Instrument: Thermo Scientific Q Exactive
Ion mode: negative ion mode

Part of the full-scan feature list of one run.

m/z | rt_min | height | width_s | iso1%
80.965 | 3.14 | 8.0e4 | 8 | -
100.040 | 3.14 | 8.0e4 | 14 | -
135.895 | 3.14 | 7.7e4 | 9 | -
223.916 | 3.14 | 6.4e4 | 9 | -
207.956 | 3.14 | 5.5e4 | 8 | -
228.088 | 3.14 | 3.8e4 | 8 | -
268.050 | 3.14 | 3.5e4 | 5 | -
202.072 | 3.15 | 1.3e5 | 11 | -
143.035 | 3.15 | 9.9e4 | 30 | -
246.005 | 3.15 | 7.1e4 | 11 | -
125.061 | 3.15 | 6.6e4 | 22 | -
76.970 | 3.15 | 5.9e4 | 43 | -
254.090 | 3.15 | 5.5e4 | 7 | -
206.942 | 3.15 | 5.1e4 | 158 | -
95.980 | 3.15 | 4.9e4 | 23 | -
231.124 | 3.15 | 4.0e4 | 26 | -
153.056 | 3.15 | 3.8e4 | 72 | -
197.082 | 3.15 | 3.8e4 | 66 | -
371.020 | 3.15 | 3.7e4 | 6 | -
413.080 | 3.15 | 3.2e4 | 5 | -
138.971 | 3.16 | 1.7e5 | 27 | -
191.056 | 3.16 | 1.1e5 | 11 | -
165.041 | 3.16 | 9.5e4 | 18 | -
114.020 | 3.16 | 8.8e4 | 60 | -
140.964 | 3.16 | 8.3e4 | 4 | -
199.134 | 3.16 | 5.7e4 | 182 | -
102.056 | 3.16 | 5.3e4 | 35 | -
170.080 | 3.16 | 3.5e4 | 31 | -
346.260 | 3.16 | 3.2e4 | 65 | -
254.034 | 3.17 | 1.9e5 | 8 | -
136.892 | 3.17 | 1.8e5 | 12 | -
173.045 | 3.18 | 2.8e5 | 19 | -
99.045 | 3.18 | 1.6e5 | 33 | -
109.041 | 3.18 | 1.3e5 | 180 | -
292.011 | 3.18 | 7.2e4 | 9 | -
349.090 | 3.18 | 4.4e4 | 11 | -
161.009 | 3.18 | 3.8e4 | 14 | -
391.197 | 3.18 | 3.5e4 | 32 | -
146.054 | 3.18 | 3.5e4 | 18 | -
393.213 | 3.18 | 3.1e4 | 16 | -
